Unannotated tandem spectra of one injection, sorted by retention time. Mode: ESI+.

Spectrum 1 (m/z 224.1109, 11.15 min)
over 50%	224.1117
10 to 50%	208.0783
up to 10%	97.0100	106.9293	114.0359	125.0401	154.0668	166.0702	180.0416	222.0910

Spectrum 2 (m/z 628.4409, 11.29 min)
over 50%	376.2295
10 to 50%	152.0514	178.0680	218.1003	224.1090	356.2068	358.2188	374.2141	375.2197	628.4381

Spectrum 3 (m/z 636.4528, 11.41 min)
over 50%	636.4523
10 to 50%	152.0506	166.0657	168.0491	250.1241	376.2323	377.2338	378.2308	633.4778	634.4616

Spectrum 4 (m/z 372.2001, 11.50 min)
over 50%	107.0488	164.0541	324.1747	342.1885	372.2000
10 to 50%	154.0630	178.0697	181.1038	220.0798	358.2151

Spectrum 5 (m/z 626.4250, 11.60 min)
over 50%	374.2154
10 to 50%	152.0513	166.0693	178.0693	192.0862	220.0793	342.1885	356.2066	375.2169	376.2304

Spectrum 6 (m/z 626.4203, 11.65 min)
over 50%	374.2163
10 to 50%	178.0682	190.0671	224.1086	342.1895	356.2027	372.2009	375.2200	376.2292	610.4278

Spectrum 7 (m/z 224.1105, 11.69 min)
over 50%	224.1101
10 to 50%	208.0775
up to 10%	97.0101	99.0279	152.0486	180.1209	222.0995

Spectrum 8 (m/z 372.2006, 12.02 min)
over 50%	107.0478	128.0604	147.0791	161.0962	342.1919
10 to 50%	105.0700	137.0593	159.0821	178.0710	227.1458

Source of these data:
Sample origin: Cyanobacteria
Instrument: maXis
Dataset: Cyanobacteria Plate 32 33 34
Keywords: cyanobacterial extracts
Repository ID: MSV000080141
